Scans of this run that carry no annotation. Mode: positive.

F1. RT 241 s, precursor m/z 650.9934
70.064	13
72.079	11
84.042	14
84.078	11
86.093	22
101.067	11
102.051	15
110.067	12
120.076	100
129.097	34
132.096	10
136.069	16
141.096	26
153.097	10
155.073	10
159.086	19
169.090	16
181.092	16
183.141	12
199.100	27
211.138	11
217.125	40
219.140	94
220.144	13
226.110	20
227.091	34
243.123	19
245.120	20
247.134	46
256.134	18
284.128	14
326.161	17
339.193	11
463.167	17
471.209	10
627.880	14

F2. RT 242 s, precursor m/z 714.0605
84.043	9
86.095	16
101.069	17
129.099	100
130.062	28
130.102	7
132.078	7
132.099	10
136.073	20
159.088	98
160.091	10
170.056	7
187.082	9
200.135	30
204.109	12
207.109	13
231.166	23
235.104	9
242.144	10
270.118	8
287.144	7
298.112	21
315.138	25
363.196	12
439.738	13
440.237	7
496.280	8
503.782	9
556.804	8
620.831	49
621.332	33
621.833	14
663.374	7
677.371	39
677.873	37
678.373	16

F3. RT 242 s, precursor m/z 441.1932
117.031	4
145.025	34
149.056	4
177.051	100
178.054	12
265.149	9

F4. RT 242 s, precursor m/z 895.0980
120.078	19
159.109	15
187.104	14
212.135	13
226.114	17
231.166	13
278.144	11
295.134	19
295.170	12
296.154	16
313.143	13
323.165	45
367.226	11
382.200	11
392.186	65
393.187	17
395.220	25
410.195	44
491.251	32
509.261	10
526.259	23
543.303	18
580.744	17
581.245	12
601.322	48
602.327	11
640.353	100
641.356	37
673.323	16
685.811	24
686.310	17
798.319	12
874.411	11
882.918	20
883.418	18
883.919	13

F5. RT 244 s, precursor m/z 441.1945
117.031	5
145.026	38
146.029	4
149.057	5
177.051	100
178.054	11
265.150	6

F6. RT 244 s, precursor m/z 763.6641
86.095	22
101.069	18
120.079	100
129.100	31
159.109	14
216.094	26
216.130	28
226.114	30
233.160	13
245.181	32
269.101	14
295.136	19
303.123	13
323.167	21
354.208	27
370.714	16
380.164	18
392.187	34
397.158	18
410.197	20
485.233	19
530.284	21
632.364	28
632.868	16
640.354	16
643.365	26
673.330	17
681.899	29
682.341	19
682.401	21
682.842	14
747.856	17
748.358	13
750.723	15
751.062	20
751.396	17

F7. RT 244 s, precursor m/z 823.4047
120.078	37
159.110	29
187.105	24
212.135	27
226.114	35
231.166	27
244.124	39
278.145	25
295.135	43
295.169	18
296.154	24
323.166	70
377.214	18
392.186	100
393.189	30
395.222	38
410.196	54
455.177	22
473.202	42
473.704	26
491.252	29
526.262	27
543.303	22
578.268	41
578.770	30
583.235	22
627.295	19
640.355	77
641.359	27
673.324	22
725.842	19
726.342	20
766.872	21
775.378	49
775.879	38
776.379	25

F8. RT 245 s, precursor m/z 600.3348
72.081	6
84.043	7
86.095	15
101.069	11
120.079	38
129.100	26
132.100	22
136.073	100
137.077	10
183.146	41
207.109	12
211.141	18
226.115	7
228.166	7
231.166	11
235.104	8
235.140	9
244.125	15
249.156	6
264.131	6
331.155	6
339.197	29
350.129	7
444.243	7
478.222	11
511.780	7
519.794	9
525.776	7
533.791	10
534.293	7
568.321	13
568.823	8
573.296	7
582.317	11
582.819	9
591.305	16

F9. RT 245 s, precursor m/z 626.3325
70.065	4
120.079	77
121.082	7
141.100	10
161.126	5
169.094	14
199.104	9
217.130	35
218.145	24
219.146	100
220.149	15
227.099	37
228.102	4
245.124	19
247.140	55
248.143	9
298.169	5
316.161	6
318.177	9
326.166	32
327.168	6
345.689	8
365.213	25
366.216	6
374.165	7
445.238	7
464.279	12
467.748	16
468.249	10
471.217	7
473.232	11
503.266	11
503.768	8
570.282	5
593.318	5
623.022	13

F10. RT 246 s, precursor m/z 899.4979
101.069	17
199.178	11
227.099	20
227.171	16
242.145	14
287.146	13
298.114	14
315.140	59
316.144	11
326.166	25
355.229	100
356.231	20
359.223	15
414.208	23
426.171	20
443.197	28
471.216	10
491.243	71
513.311	13
541.305	35
542.267	15
542.301	13
545.300	31
556.280	16
558.331	15
570.283	12
638.315	11
655.346	21
669.361	57
670.365	23
673.355	14
735.360	53
740.389	11
768.428	74
769.432	36
770.432	10

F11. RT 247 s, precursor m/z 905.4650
199.105	5
217.130	14
227.099	30
245.125	14
265.151	7
268.162	12
326.167	37
327.170	7
387.234	7
415.228	7
471.217	15
473.231	6
491.244	100
492.246	27
493.249	4
542.289	4
570.285	16
571.287	6
638.310	6
641.320	6
735.361	72
736.364	33
737.367	8
740.388	14
741.391	7
806.398	5
905.465	45

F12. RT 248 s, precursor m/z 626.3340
70.065	7
120.079	80
121.083	9
129.101	5
141.100	11
169.095	12
199.106	6
204.132	8
213.120	8
217.131	37
218.144	12
219.145	100
220.150	14
227.099	24
241.115	15
245.124	24
247.141	55
248.141	9
316.161	5
318.175	9
326.167	16
340.181	13
345.690	9
351.197	12
352.202	5
365.214	15
464.280	7
467.748	13
468.250	7
473.231	6
487.252	5
503.265	9
503.768	8
541.002	6
623.022	75
624.026	21

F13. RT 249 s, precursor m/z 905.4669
199.106	6
217.131	15
227.100	39
228.103	4
245.126	16
265.152	8
268.163	12
326.167	42
327.171	7
387.236	6
415.229	7
471.219	16
473.233	6
491.245	100
492.247	26
493.249	5
542.291	4
570.286	17
571.290	5
638.312	6
641.323	6
735.363	65
736.366	29
737.368	7
740.389	12
741.393	6
806.400	4
905.467	34

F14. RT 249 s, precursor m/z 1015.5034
136.074	20
185.126	6
199.105	4
227.099	16
283.140	10
303.166	8
311.135	14
348.188	42
349.190	8
358.193	100
359.197	18
382.172	12
424.219	8
466.229	5
467.259	19
468.264	5
474.197	7
495.254	39
496.257	11
511.250	4
521.254	33
522.257	9
545.233	11
613.295	6
630.322	24
631.326	9
658.317	41
659.319	16
668.321	5
1015.503	34

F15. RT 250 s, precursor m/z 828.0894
120.079	29
132.100	22
173.126	23
201.120	32
219.132	84
269.104	42
278.145	20
295.136	29
313.147	21
323.168	61
332.215	28
363.175	23
380.169	44
392.188	100
393.190	25
395.225	20
397.162	35
410.199	56
485.235	59
485.737	31
491.256	32
509.267	25
533.760	24
622.347	20
632.809	20
673.336	45
678.664	21
682.343	41
682.848	28
747.864	48
748.365	38
748.864	22
759.328	23
821.398	69
821.896	49
822.399	41

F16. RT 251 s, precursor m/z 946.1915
86.096	9
101.070	16
136.074	42
155.080	6
171.111	12
181.095	7
183.148	13
186.086	9
199.106	23
211.142	14
233.147	16
249.157	61
250.160	11
268.162	12
277.152	31
292.126	17
310.209	8
312.189	16
330.199	100
331.202	15
349.148	7
351.199	16
367.230	8
377.139	8
379.194	10
405.210	31
406.212	7
431.245	26
462.230	19
478.261	11
641.380	38
642.385	13
852.807	12
853.141	16
853.473	11
946.189	9

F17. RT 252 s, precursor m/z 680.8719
70.066	5
110.071	9
171.074	5
183.147	5
189.085	8
217.079	17
229.153	100
230.156	15
251.148	7
316.147	5
559.230	5
672.313	5

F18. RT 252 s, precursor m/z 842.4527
116.070	8
120.080	6
136.075	31
169.131	34
197.126	33
202.086	8
209.090	5
227.101	6
229.153	79
230.156	10
247.105	5
273.106	12
279.132	100
280.135	15
280.160	8
307.126	90
308.129	14
310.210	14
326.168	7
367.229	7
436.168	40
437.172	13
533.220	9
624.871	48
625.373	30
625.876	16
632.287	12
633.290	5
686.391	8
689.392	11
689.893	10
690.395	5
745.371	14
746.374	7
802.392	5
842.450	45

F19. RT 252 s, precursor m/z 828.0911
120.079	32
173.127	24
201.121	38
212.139	21
219.132	81
226.117	22
269.105	40
295.138	34
323.169	56
332.216	21
380.169	52
380.667	21
392.189	100
393.190	26
395.226	27
397.161	38
410.200	61
471.235	21
485.236	54
485.738	31
491.255	42
509.269	27
526.265	22
533.762	27
673.336	47
674.340	21
678.663	26
682.346	47
682.844	31
747.866	54
748.365	46
748.866	30
759.328	27
821.398	61
821.900	55
822.401	39

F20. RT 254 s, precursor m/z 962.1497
120.080	27
201.122	27
219.133	61
295.138	24
323.170	62
332.216	27
382.206	17
392.191	100
393.195	21
395.228	29
410.201	63
463.263	17
481.274	17
491.258	62
492.260	17
509.270	32
526.267	24
580.753	23
622.352	25
673.335	23
685.820	37
686.322	29
812.385	18
818.390	16
818.725	15
840.478	55
841.479	26
845.074	18
845.407	27
845.743	21
846.074	15
882.931	23
883.431	27
948.449	43
948.951	41
949.453	20

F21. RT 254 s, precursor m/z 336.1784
137.093	10
165.089	100
166.092	15
179.069	21
189.089	8
189.126	4
203.104	10
217.119	13
231.136	16
241.119	6
259.131	11

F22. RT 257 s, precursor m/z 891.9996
136.075	58
169.133	19
181.097	37
183.148	14
197.128	19
211.143	16
258.108	13
264.133	10
275.102	16
280.165	6
292.128	94
293.132	15
310.212	10
326.170	7
342.238	39
343.241	8
404.144	7
421.171	67
422.173	14
510.802	5
518.223	7
559.327	5
615.869	7
617.292	14
681.416	36
681.918	26
682.420	11
730.375	19
731.377	7
745.938	11
746.439	9
787.397	7
799.481	8
825.951	9
826.453	8
892.000	100

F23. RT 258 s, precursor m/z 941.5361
136.075	46
169.133	13
181.097	28
183.149	8
197.128	13
211.144	14
231.170	15
258.108	10
264.134	7
275.102	11
292.129	72
293.132	11
310.212	7
324.227	7
421.171	55
422.174	12
441.307	23
615.870	12
616.372	8
617.293	13
730.377	19
730.952	20
731.381	8
731.453	16
731.955	8
769.411	8
787.398	8
795.473	8
795.975	7
825.953	19
826.455	18
826.956	9
882.495	16
882.996	16
883.498	9
941.537	100

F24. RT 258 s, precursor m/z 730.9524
70.066	10
86.097	9
169.133	100
170.136	12
183.149	14
197.128	75
198.132	9
211.144	16
231.170	22
310.212	19
324.227	6
367.233	11
388.743	6
441.307	12
461.269	8
461.770	4
496.805	8
497.307	5
510.803	30
511.304	19
511.806	7
545.331	5
559.329	34
559.831	25
560.332	8
601.873	8
602.375	6
615.871	36
616.373	30
616.873	12
672.413	20
672.914	17
673.415	8
730.952	46

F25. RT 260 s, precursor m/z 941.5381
136.075	47
169.133	14
181.097	28
183.149	8
197.128	13
211.144	13
231.170	15
258.108	10
275.103	12
292.129	71
293.132	11
310.213	8
324.228	8
421.172	54
422.175	12
441.308	23
615.872	12
616.373	8
617.294	13
672.414	7
730.378	19
730.954	20
731.382	8
731.455	17
731.956	8
769.412	8
787.400	8
795.475	8
795.976	7
825.955	19
826.456	18
826.958	10
882.497	16
882.999	15
883.500	9
941.539	100

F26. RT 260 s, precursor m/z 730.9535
70.066	16
86.097	14
136.075	8
169.133	100
170.136	10
183.150	15
185.166	5
197.128	76
198.131	11
211.145	16
231.170	27
310.214	14
324.224	5
367.233	8
404.729	6
441.309	12
442.309	5
461.269	8
461.771	5
496.806	8
510.804	23
511.301	17
511.808	5
517.813	5
545.332	5
559.329	30
559.831	19
560.332	6
601.872	5
615.870	32
616.375	21
616.876	9
672.413	15
672.917	14
673.419	6
730.950	29

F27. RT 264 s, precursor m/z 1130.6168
159.092	62
200.139	23
228.134	61
229.093	18
231.171	26
233.129	20
243.110	47
261.125	24
298.119	22
315.147	69
341.219	20
342.178	45
357.153	43
359.207	52
390.178	31
414.217	20
453.210	21
470.237	75
471.238	22
504.224	42
545.311	27
589.311	29
600.280	43
617.304	100
618.306	32
713.364	42
730.388	78
731.393	34
941.035	31
941.543	35
942.039	18
1053.891	18
1054.229	20
1054.560	21
1087.247	23
1130.614	82

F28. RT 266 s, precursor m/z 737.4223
70.066	8
110.072	10
171.077	6
183.150	58
184.153	7
189.088	13
211.145	53
212.148	8
217.083	35
245.187	19
251.151	10
296.198	6
316.152	12
342.241	100
343.244	22
365.195	6
445.194	7
461.290	9
461.737	12
462.239	7
494.239	6
510.264	10
510.765	6
552.378	6
552.809	7
559.238	9
566.806	13
567.308	9
607.323	9
615.333	23
615.834	18
616.335	7
671.875	7
672.324	12
706.392	7
737.422	6

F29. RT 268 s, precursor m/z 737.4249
70.066	11
110.072	12
171.078	8
183.150	67
184.154	8
189.088	15
211.146	54
212.149	8
217.083	39
245.188	21
251.152	12
316.153	13
342.242	100
343.245	21
365.196	7
405.196	7
445.196	8
461.291	9
461.739	13
462.241	6
494.240	8
510.266	10
510.767	6
552.380	6
552.810	6
559.240	12
566.808	13
567.310	9
593.310	6
607.325	10
615.335	23
615.836	17
616.337	7
672.326	14
672.372	6
706.393	8

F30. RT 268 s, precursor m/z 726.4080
86.097	7
101.072	7
120.082	7
150.059	17
169.135	26
197.130	55
198.132	8
199.109	37
227.104	100
228.108	13
242.151	9
245.130	10
249.128	25
295.191	15
296.199	73
297.203	14
298.178	8
326.174	43
327.177	9
342.184	29
367.273	11
393.253	8
395.268	35
396.272	9
425.269	11
427.274	13
455.269	34
456.271	11
472.295	11
475.226	55
476.230	15
486.275	8
492.323	17
555.335	12
583.329	59
584.332	23

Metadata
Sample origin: Mus musculus
Instrument: impact
This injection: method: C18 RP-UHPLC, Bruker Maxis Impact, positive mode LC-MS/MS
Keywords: GNPS, Metabolomics, mus musculus
